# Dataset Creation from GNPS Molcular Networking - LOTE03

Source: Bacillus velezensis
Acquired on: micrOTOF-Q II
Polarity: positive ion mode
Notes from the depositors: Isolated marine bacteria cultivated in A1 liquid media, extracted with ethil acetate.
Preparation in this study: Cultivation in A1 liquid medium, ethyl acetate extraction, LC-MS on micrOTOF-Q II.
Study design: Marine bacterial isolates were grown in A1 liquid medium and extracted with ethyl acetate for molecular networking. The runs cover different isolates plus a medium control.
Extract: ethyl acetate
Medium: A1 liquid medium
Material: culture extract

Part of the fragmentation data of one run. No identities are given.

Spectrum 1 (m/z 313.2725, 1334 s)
109.050:708 109.114:527 116.040:624 117.087:638 124.048:430 136.073:486 167.102:624 246.873:347 255.130:347 265.172:555 266.123:680 274.143:444 276.103:500 277.215:513 285.218:277 293.138:652 295.184:999 295.306:472 296.203:749 297.134:416 311.097:444 311.248:527

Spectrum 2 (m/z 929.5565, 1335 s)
263.176:82 277.201:80 313.130:86 313.271:477 339.286:547 340.182:126 416.225:130 416.431:88 433.218:135 434.236:171 435.228:114 436.251:86 454.287:999 476.256:251 477.284:403 478.275:346 480.297:572 482.143:80 482.451:501 500.164:80 500.465:523 501.454:139

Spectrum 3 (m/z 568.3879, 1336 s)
101.055:146 133.084:189 353.215:161 355.261:999 356.264:214 357.243:167 371.238:163 373.273:203 374.273:151 403.105:157 414.274:149 415.234:273 431.192:181 432.286:142 433.119:145 459.269:195 476.287:185 520.323:155 532.376:161 552.466:171 564.356:155 566.414:199

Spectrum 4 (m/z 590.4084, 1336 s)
116.043:654 301.089:250 309.182:293 323.098:351 337.241:299 355.263:999 356.267:693 373.264:430 395.297:986 396.309:322 409.258:270 413.269:296 426.263:329 436.272:475 452.241:459 454.226:332 503.293:247 573.286:628 574.275:358 574.373:355 576.323:273 588.334:296

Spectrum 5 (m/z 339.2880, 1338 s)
92.045:437 105.067:437 120.035:378 121.012:408 121.061:999 130.114:369 167.087:514 236.005:388 266.135:398 267.209:631 269.185:369 282.059:592 284.113:398 296.287:388 304.169:505 305.259:378 311.140:427 312.203:708 322.132:417 323.072:795 337.153:795 337.353:408

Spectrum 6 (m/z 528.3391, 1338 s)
95.079:11 105.066:24 109.101:14 119.077:14 319.238:15 337.250:36 338.253:11 355.263:999 356.265:242 357.271:36 373.274:190 374.277:45 475.290:57 476.292:17 511.339:11 528.332:53

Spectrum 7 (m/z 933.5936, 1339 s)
312.205:122 314.271:147 339.280:330 340.297:275 355.260:275 454.294:320 455.301:539 456.301:570 464.439:132 465.448:167 480.306:613 481.302:438 482.323:370 482.454:999 483.472:543 500.455:801 501.478:436 502.272:173 518.285:184 528.346:190 529.347:175 549.262:114

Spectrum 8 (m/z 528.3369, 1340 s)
105.068:39 107.081:16 109.100:13 119.079:22 319.238:17 337.248:42 355.262:999 356.265:218 357.267:37 373.274:162 374.276:44 475.293:56 476.287:19 528.331:63

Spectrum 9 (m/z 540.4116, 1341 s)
132.044:313 150.050:144 276.089:149 309.225:141 325.262:228 326.280:433 327.274:238 335.241:132 353.243:999 354.237:165 355.262:331 371.262:368 372.242:128 405.245:125 503.306:144 505.359:125 506.330:131 508.316:136 523.376:537 524.470:319 526.484:581 538.314:202

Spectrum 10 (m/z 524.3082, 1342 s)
91.047:133 107.089:74 265.181:64 327.202:102 337.258:69 339.284:90 353.213:66 355.257:999 371.220:74 373.267:194 415.254:107 470.274:158 471.266:76 488.277:786 489.289:327 490.282:69 503.310:71 506.288:492 507.292:117 508.302:95 522.291:453 522.447:807

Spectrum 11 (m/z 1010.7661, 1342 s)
325.281:27 416.413:18 434.422:21 446.434:82 454.301:23 464.433:165 465.456:45 466.462:19 477.150:17 480.324:17 481.280:20 482.456:979 483.458:525 484.461:63 496.357:34 500.466:999 501.471:513 502.285:66 502.468:143 503.482:35 536.323:55 542.291:18

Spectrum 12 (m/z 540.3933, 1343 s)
99.070:76 115.074:46 117.085:82 132.042:999 150.056:237 157.117:50 325.276:87 326.275:367 327.280:148 353.247:577 354.249:140 355.248:48 357.262:46 371.266:224 373.264:69 389.272:49 505.333:43 521.274:54 523.381:243 524.367:133 526.481:100 538.275:112

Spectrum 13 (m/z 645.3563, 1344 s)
120.041:50 316.174:34 320.159:40 335.199:37 351.217:60 354.260:34 355.262:176 364.161:37 373.261:49 490.304:42 506.300:47 508.304:124 509.323:51 511.335:33 525.315:34 556.363:34 564.331:34 602.384:43 627.332:99 628.320:42 643.334:126 645.359:999

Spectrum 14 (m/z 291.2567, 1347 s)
95.075:487 104.040:500 108.099:100 115.955:387 119.082:475 121.045:587 132.039:999 133.081:312 245.225:350 247.193:575 256.029:62 256.151:162 259.109:425 261.061:512 261.136:350 271.225:400 272.227:375 274.103:649 274.203:600 274.339:162 275.079:849 289.275:612

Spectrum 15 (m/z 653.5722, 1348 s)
95.080:242 105.063:111 107.087:216 109.100:155 119.082:82 266.094:177 355.264:135 381.345:105 383.366:88 421.379:116 449.416:113 489.436:99 518.207:83 518.299:89 545.508:999 546.505:737 547.506:112 563.530:84 636.422:82 638.416:91 650.346:89 651.322:153

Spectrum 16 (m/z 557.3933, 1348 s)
149.111:78 272.020:160 280.139:54 313.261:59 318.192:67 321.253:72 337.256:121 339.266:98 355.260:77 367.228:59 414.298:999 414.448:63 415.293:364 418.201:56 422.188:61 503.347:119 520.318:207 521.369:236 522.384:107 539.385:159 540.397:88 557.395:652

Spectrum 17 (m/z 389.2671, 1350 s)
101.057:144 105.063:347 272.168:140 277.174:193 287.973:177 307.247:335 307.368:175 308.246:317 309.250:203 310.106:200 326.261:170 335.236:601 338.199:144 349.059:228 353.244:999 354.245:426 355.287:168 356.232:172 369.216:140 371.263:354 372.261:168 387.229:238

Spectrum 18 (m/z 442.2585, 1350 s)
91.044:62 107.075:99 280.133:68 283.175:73 287.200:79 309.280:101 328.198:101 369.279:72 380.264:72 381.267:97 396.253:200 397.276:92 406.253:126 408.409:201 412.172:69 422.262:66 424.250:767 425.248:246 426.256:101 426.419:191 440.262:141 442.257:999

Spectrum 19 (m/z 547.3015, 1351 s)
109.057:58 310.120:48 351.180:45 354.266:77 355.267:72 372.267:82 376.230:61 385.183:52 391.272:130 394.238:92 395.239:82 409.277:101 411.252:213 412.244:123 413.259:52 503.307:58 526.473:286 527.484:250 528.479:76 544.353:72 545.352:352 547.300:999

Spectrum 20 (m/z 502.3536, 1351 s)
416.419:10 446.436:42 447.435:14 464.444:141 465.447:57 466.457:12 482.456:999 483.458:449 484.461:90 500.463:65

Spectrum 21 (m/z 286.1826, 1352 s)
98.980:48 105.064:17 115.055:33 116.055:22 128.061:20 129.070:13 155.066:11 157.088:31 169.092:12 267.884:12 268.167:999 269.174:191 270.179:36 284.332:123

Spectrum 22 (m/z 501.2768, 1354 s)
416.426:11 446.435:44 447.433:14 464.443:140 465.449:41 482.456:999 483.459:399 484.458:68

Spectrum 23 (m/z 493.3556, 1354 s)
105.065:73 121.099:84 277.006:82 321.222:59 348.178:83 353.248:257 355.263:66 357.278:999 358.278:254 359.183:65 369.242:86 377.297:69 383.288:58 415.240:67 423.339:116 432.192:65 439.306:80 441.320:62 457.363:67 459.338:65 475.288:72 491.179:80

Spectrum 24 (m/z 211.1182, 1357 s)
63.977:66 97.063:126 97.983:44 98.052:122 98.982:578 99.086:116 100.089:72 107.095:154 110.074:138 113.017:160 115.054:999 116.055:430 127.991:126 138.120:72 139.054:135 140.049:390 141.050:207 142.067:72 169.079:85 170.064:195 205.873:53 211.120:57

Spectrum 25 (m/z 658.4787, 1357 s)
101.057:999 102.050:78 105.066:98 266.078:69 288.183:80 291.135:83 292.108:106 293.216:76 309.234:94 330.162:67 355.268:142 506.311:113 523.257:105 623.441:68 641.440:303 642.435:78 645.396:69 655.412:69 656.216:78 656.363:79 656.510:104 658.482:715

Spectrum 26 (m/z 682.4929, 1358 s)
105.067:30 107.082:30 319.238:29 337.253:43 353.244:29 355.263:999 356.269:197 357.265:45 373.272:141 374.273:48 471.306:345 472.313:104 473.302:27 489.318:76 507.327:25 546.308:34 593.418:34 594.423:33 611.429:67 612.423:31 647.447:56 648.454:30

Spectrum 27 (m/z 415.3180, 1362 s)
91.052:99 105.069:53 261.133:41 271.211:63 291.211:102 295.214:42 311.307:79 321.258:101 322.292:44 325.220:57 345.234:46 361.280:70 363.241:43 378.402:60 379.295:999 380.302:276 386.195:46 397.312:249 398.321:124 399.205:63 399.312:82 415.321:353

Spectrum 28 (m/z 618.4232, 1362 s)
118.086:141 133.059:58 257.194:70 303.218:64 318.059:59 319.214:100 323.129:60 384.238:70 398.197:60 407.274:64 414.302:109 432.276:71 459.298:74 460.295:67 461.294:66 557.360:64 570.354:80 601.387:785 602.373:316 603.421:75 616.393:145 618.425:999

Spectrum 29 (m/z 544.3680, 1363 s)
98.978:53 105.061:124 119.082:56 337.252:67 353.248:542 354.253:194 355.261:999 356.262:260 357.267:70 371.258:266 372.263:83 373.257:70 409.199:65 491.313:386 492.320:73 506.311:56 524.336:68 526.491:224 527.310:53 527.482:130 541.305:65 542.345:197

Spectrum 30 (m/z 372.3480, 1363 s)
95.071:49 105.069:71 106.071:49 109.096:54 129.068:40 271.097:53 283.279:42 299.220:46 311.201:370 311.288:232 312.265:75 317.214:71 325.334:167 335.220:86 337.234:42 338.206:83 353.245:999 354.240:464 355.255:293 356.233:49 370.197:60 370.384:282

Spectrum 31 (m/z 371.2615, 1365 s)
91.049:69 93.062:50 105.070:34 107.075:38 265.253:84 266.244:33 273.252:33 299.196:46 311.199:235 324.325:324 325.333:96 333.264:61 335.239:34 336.224:35 337.244:92 338.219:33 351.294:56 353.243:697 354.244:138 355.260:115 369.381:517 371.258:999

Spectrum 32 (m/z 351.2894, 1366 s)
91.044:190 95.083:104 104.061:99 105.074:168 107.089:123 113.027:118 146.064:94 149.099:99 257.219:106 273.142:104 273.230:118 276.163:111 277.202:96 291.274:99 297.188:99 305.301:116 329.316:94 333.197:999 334.179:242 335.146:94 335.284:392 336.079:101

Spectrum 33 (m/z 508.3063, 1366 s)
105.065:47 107.084:34 120.041:29 147.119:12 307.243:20 311.195:46 312.201:16 325.254:219 326.256:50 335.233:25 353.244:205 354.248:62 355.267:19 357.276:19 371.259:999 372.261:286 373.267:50 455.316:10 456.299:14 490.287:11 506.412:11 508.307:27

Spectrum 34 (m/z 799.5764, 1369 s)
105.068:25 107.082:26 319.242:26 337.248:61 355.262:997 356.265:444 357.265:55 373.273:999 374.275:439 375.277:99 391.284:85 392.288:45 427.277:65 428.276:40 480.298:26 745.529:48 746.541:57 763.547:106 764.557:152 765.555:54 782.550:36 799.572:100

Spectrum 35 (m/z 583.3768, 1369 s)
94.059:14 95.080:15 105.067:21 107.081:41 109.094:15 119.080:17 121.103:11 130.069:33 131.074:12 319.242:24 337.255:35 355.262:999 356.264:267 357.266:48 373.273:303 374.274:81 375.283:15 530.329:48 531.330:21 566.344:18 583.372:79

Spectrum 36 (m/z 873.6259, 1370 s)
319.247:321 320.251:310 337.259:473 339.269:327 355.276:999 356.262:748 398.211:315 412.283:549 430.285:374 434.337:374 446.146:292 455.251:380 462.185:275 480.321:876 482.440:275 487.033:350 653.320:386 803.534:467 804.525:356 857.599:596 858.624:929 859.625:374

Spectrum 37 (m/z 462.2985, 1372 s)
105.072:978 106.094:542 107.045:999 115.069:850 120.071:744 259.095:627 285.095:595 292.136:616 318.042:542 324.152:723 355.262:606 367.290:627 376.195:542 381.053:723 389.156:574 397.135:744 399.273:563 416.329:616 417.326:776 419.225:627 445.295:648 460.258:691

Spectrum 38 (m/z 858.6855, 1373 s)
107.084:86 109.095:112 121.106:57 150.058:107 286.168:65 355.251:70 422.292:56 423.314:80 558.432:54 559.437:54 669.550:87 750.621:138 751.616:999 752.623:503 753.630:79 768.624:59 769.634:409 770.626:166 771.631:65 787.646:231 788.635:154 805.648:96

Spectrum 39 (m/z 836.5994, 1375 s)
81.061:67 273.189:73 277.217:59 289.208:62 306.863:62 307.192:59 315.078:79 325.277:102 335.072:62 355.250:66 386.223:75 397.224:136 398.258:92 407.171:77 433.327:63 455.273:110 480.318:304 503.304:69 819.556:103 820.604:135 821.557:155 836.588:999

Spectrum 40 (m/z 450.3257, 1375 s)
91.050:36 105.069:32 107.080:35 135.079:26 277.227:49 278.224:25 309.258:233 310.258:79 337.250:216 338.257:34 355.262:999 356.262:266 357.278:44 373.271:254 374.279:60 381.312:24 397.301:63 399.315:39 415.281:142 416.296:42 433.313:40 434.278:33

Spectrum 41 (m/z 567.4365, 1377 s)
105.065:26 107.081:32 109.094:16 119.086:17 121.092:12 321.259:32 322.264:13 337.252:11 339.266:108 340.267:29 355.268:11 396.287:67 397.288:20 414.297:46 415.303:17 514.388:999 515.389:319 516.394:60 517.408:11 532.398:453 533.400:143 534.402:35

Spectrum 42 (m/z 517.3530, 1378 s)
109.087:62 117.069:56 118.071:77 126.027:68 133.077:59 277.203:161 279.133:72 321.236:66 355.275:82 412.288:116 430.293:474 430.446:67 461.455:68 478.451:89 479.463:95 496.469:999 497.474:782 498.304:69 498.467:197 504.326:57 514.492:76 515.329:134

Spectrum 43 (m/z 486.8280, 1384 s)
91.047:486 120.048:631 272.157:368 297.234:465 299.231:631 302.111:548 313.171:437 319.221:486 327.193:500 329.254:374 341.134:458 345.197:472 352.123:381 391.339:416 408.406:409 435.321:388 442.180:506 466.378:402 468.269:409 470.292:638 471.310:603 485.222:999

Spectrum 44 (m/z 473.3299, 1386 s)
105.066:637 119.044:230 121.062:498 275.228:369 277.206:999 278.222:318 283.163:334 309.188:388 315.166:325 319.215:315 321.245:422 339.091:233 341.182:356 397.241:240 437.319:340 438.305:309 439.299:312 441.237:233 453.189:369 454.238:280 456.239:280 471.330:923

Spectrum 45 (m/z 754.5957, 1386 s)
150.052:182 260.996:227 288.998:213 291.241:308 308.181:151 328.205:187 339.288:151 355.258:166 377.110:151 410.219:175 436.163:173 458.456:352 467.234:154 490.352:154 602.408:151 618.280:260 682.557:483 683.558:428 684.562:255 685.589:156 751.575:163 752.478:999

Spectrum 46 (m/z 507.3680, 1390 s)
291.234:53 317.225:303 318.233:54 335.235:999 336.240:198 353.249:528 354.255:142 355.261:45 367.282:506 368.284:139 371.255:229 372.259:48 373.254:38 397.266:75 415.286:229 416.282:65 433.302:50 453.338:114 454.331:48 471.347:164 472.353:70 489.354:47

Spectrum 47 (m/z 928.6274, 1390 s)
305.155:273 335.213:289 336.150:415 353.237:470 355.247:306 379.263:262 423.257:934 424.189:333 425.201:797 426.192:344 427.238:333 458.500:262 460.235:262 471.370:317 480.328:273 487.312:268 524.384:999 525.419:289 529.356:410 624.447:328 641.352:311 816.553:273

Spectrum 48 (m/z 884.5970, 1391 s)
121.060:491 277.208:999 278.210:294 284.229:201 291.220:214 367.264:315 379.258:231 380.172:256 381.161:189 381.254:231 439.258:197 463.271:193 487.187:231 542.309:189 545.342:290 596.382:285 620.594:227 705.723:189 824.605:197 868.537:852 869.588:940 870.580:361

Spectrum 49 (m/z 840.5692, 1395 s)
107.080:40 121.068:58 133.090:30 277.214:112 278.207:88 291.252:42 306.188:29 338.272:27 355.255:47 418.714:27 423.277:30 430.299:39 432.302:39 433.337:32 551.259:33 552.268:37 553.358:32 823.557:98 824.544:367 824.839:30 825.552:109 840.566:999

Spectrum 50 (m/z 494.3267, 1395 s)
291.232:39 299.251:50 300.253:19 317.260:17 322.305:15 328.258:20 339.289:999 340.289:202 341.301:40 353.291:26 355.269:18 356.276:15 398.282:18 413.316:23 425.342:18 430.189:22 475.238:19 476.312:65 477.309:19 478.447:19 492.288:18 494.324:190

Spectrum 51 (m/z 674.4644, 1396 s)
103.034:131 273.250:51 279.157:23 291.243:60 309.173:25 323.164:33 361.278:30 367.194:54 368.209:19 385.227:52 386.211:21 411.243:20 425.240:18 517.279:61 541.303:31 555.396:19 599.350:24 657.441:196 658.450:94 659.463:28 672.424:41 674.465:999

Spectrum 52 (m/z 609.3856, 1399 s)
99.035:57 105.064:999 106.073:92 291.235:143 304.146:55 322.288:71 339.258:107 373.217:125 399.171:63 414.304:355 415.315:86 417.272:56 465.340:71 507.297:62 514.374:171 527.328:61 573.355:73 590.387:121 593.377:76 594.392:57 595.379:71 607.362:60

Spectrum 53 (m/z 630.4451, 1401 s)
103.036:202 104.047:22 273.244:43 274.232:20 279.139:23 291.247:22 309.193:28 323.165:52 339.194:21 359.217:23 367.197:24 427.252:22 429.250:34 441.293:24 467.355:26 473.249:116 477.283:20 595.438:34 613.414:311 614.424:110 615.413:23 630.440:999

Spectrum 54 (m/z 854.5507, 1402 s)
103.031:258 121.062:205 316.188:151 333.217:178 339.300:251 351.226:378 355.256:999 356.264:245 369.228:467 371.250:131 387.248:149 422.410:174 426.356:131 448.283:185 449.267:587 458.453:227 459.259:169 502.296:254 529.372:198 540.280:154 803.534:171 822.372:131

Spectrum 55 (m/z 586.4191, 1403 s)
103.037:508 105.066:480 117.090:30 273.245:108 274.240:27 279.149:43 297.188:39 309.184:28 323.177:69 367.208:36 373.215:32 383.225:63 385.224:60 414.308:37 429.232:225 430.243:60 467.348:46 523.383:44 569.385:581 570.387:170 571.394:61 586.415:999

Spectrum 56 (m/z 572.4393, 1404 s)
105.063:32 133.084:40 265.162:30 273.245:68 283.176:40 309.189:59 327.195:40 353.214:38 371.230:61 397.229:37 415.256:309 416.261:72 423.328:50 467.366:66 511.389:90 553.425:28 555.410:999 556.413:359 557.396:90 570.326:30 570.448:33 572.434:733

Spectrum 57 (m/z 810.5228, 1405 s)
103.033:211 106.088:19 121.058:38 133.085:23 277.216:39 278.212:17 304.206:18 336.231:24 369.211:27 405.205:28 406.203:24 406.316:18 407.159:21 407.268:25 456.326:24 499.358:20 515.369:19 524.323:28 675.307:26 793.474:76 794.483:55 810.517:999

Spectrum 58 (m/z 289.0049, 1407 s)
97.061:71 98.055:83 98.996:67 107.039:220 109.006:136 110.040:71 112.026:73 113.031:112 123.023:165 123.083:102 124.031:83 130.039:79 140.983:85 151.153:65 257.979:87 261.006:999 262.003:161 263.002:523 269.173:69 270.118:71 271.077:67 287.218:65

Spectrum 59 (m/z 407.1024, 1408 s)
97.007:29 107.077:25 123.027:34 124.030:27 125.028:21 171.038:19 261.007:999 262.009:148 263.001:165 289.003:138 290.984:20 309.256:57 333.012:19 337.258:18 355.267:75 359.198:24 369.257:36 371.255:34 373.284:35 375.272:20 390.260:19 405.279:20

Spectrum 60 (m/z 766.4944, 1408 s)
103.037:127 104.037:8 121.061:15 147.072:6 277.217:28 278.227:12 279.133:9 321.241:10 322.235:6 323.171:13 340.345:5 358.366:18 359.365:10 361.091:7 367.185:8 411.228:8 637.333:13 749.470:63 750.463:20 751.471:9 764.410:6 766.494:999
